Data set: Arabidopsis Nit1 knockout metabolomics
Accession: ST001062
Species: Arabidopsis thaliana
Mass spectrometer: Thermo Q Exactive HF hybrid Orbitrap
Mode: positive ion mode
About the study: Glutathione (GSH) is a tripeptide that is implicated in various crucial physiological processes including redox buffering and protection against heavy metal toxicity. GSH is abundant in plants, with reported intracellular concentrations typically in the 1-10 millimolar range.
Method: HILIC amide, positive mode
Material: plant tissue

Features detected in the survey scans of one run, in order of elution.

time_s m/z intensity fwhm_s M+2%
344 81.0216 1.6e6 4 -
344 309.0829 1.5e6 4 -
344 212.0590 1.5e6 3 -
344 504.1572 1.3e6 4 -
344 85.5241 1.3e6 3 -
344 192.0657 2.0e6 3 -
345 422.1661 7.0e6 2 -
345 222.0975 1.3e6 10 -
345 358.1499 1.0e7 7 3
345 113.0711 8.3e6 3 -
345 272.1132 3.1e6 5 -
345 302.1238 2.8e6 13 -
345 147.0766 1.3e6 5 -
345 341.1232 1.3e6 5 -
346 119.0163 7.2e6 6 5
346 112.0758 1.6e6 8 -
346 595.1665 1.4e6 2 -
346 104.1071 6.4e6 12 -
346 116.1071 1.5e6 4 -
346 223.1332 1.3e6 6 -
347 492.2081 2.1e6 3 -
347 200.0919 1.4e6 4 -
348 625.1769 1.1e7 3 8
348 631.2769 8.5e6 3 -
348 388.1606 7.1e6 3 -
348 463.1239 1.8e6 3 -
348 399.1197 1.6e6 3 -
348 235.1189 1.3e6 3 -
348 147.0442 7.8e6 3 -
348 119.0493 3.6e6 3 -
348 91.0543 3.5e6 3 -
348 340.0794 3.0e6 4 -
348 355.1180 2.4e6 3 -
348 852.5596 1.4e6 3 -
348 575.5043 3.8e6 3 -
348 339.0715 2.7e6 4 -
348 205.1229 2.6e6 3 60
348 323.0766 1.3e6 3 -
348 206.2475 1.3e6 3 -
349 490.2287 8.8e6 2 -
349 363.0691 4.6e6 8 -
349 573.4883 4.4e6 3 -
349 305.0871 4.0e6 8 -
349 143.0341 1.9e6 8 -
349 850.5447 1.6e6 3 -
349 384.1657 7.0e6 6 2
349 305.1499 2.1e6 4 -
350 112.0507 1.1e7 5 -
350 161.0922 8.8e6 3 -
350 381.2025 4.8e6 3 -
350 265.1186 4.6e6 3 -
350 152.0741 3.5e6 5 -
350 220.1368 3.4e6 5 -
350 226.1078 1.8e6 3 -
350 228.0979 1.4e6 5 -
350 338.1238 4.7e6 2 -
350 500.1767 3.9e6 2 -
350 144.0657 3.1e6 3 -
350 468.1505 1.4e6 2 -
351 422.2026 2.5e6 4 -
351 180.0869 2.1e6 3 -
351 409.1111 1.7e6 3 -
351 368.1554 1.3e6 4 23
351 116.0708 1.3e6 14 -
351 446.1662 2.6e6 3 -
351 366.1764 1.7e6 3 -
351 202.1261 1.6e6 5 -
351 170.1177 1.3e6 32 -
351 412.2334 1.3e6 3 -
352 88.0758 1.1e7 3 -
352 126.0663 8.3e6 2 -
352 471.1982 4.3e6 4 -
352 277.1285 3.0e6 6 -
352 382.1899 2.2e6 3 -
352 193.1589 2.1e6 3 5
352 91.0544 2.0e6 5 -
352 471.1773 1.8e6 2 -
352 191.1431 1.4e6 5 -
352 633.2927 9.2e6 3 9
352 100.0758 7.6e6 14 -
352 134.0635 4.5e6 3 -
352 156.1133 3.9e6 7 -
352 379.0430 3.8e6 9 -
352 501.1874 3.1e6 2 -
352 159.0847 2.3e6 15 -
352 298.1500 2.2e6 9 -
352 645.2560 2.2e6 2 12
352 476.2496 2.1e6 3 -
352 703.1491 2.0e6 6 -
352 254.1250 1.8e6 3 -
352 314.0921 1.6e6 4 -
353 118.0652 1.9e6 7 -
353 172.0970 5.5e6 4 -
354 88.0758 9.9e6 11 -
354 327.1476 5.9e6 4 4
354 156.1134 4.5e6 5 -
354 102.0915 2.0e6 5 -
354 310.0780 1.3e6 4 -
354 552.2082 6.1e6 2 5
354 433.1135 5.0e6 4 6
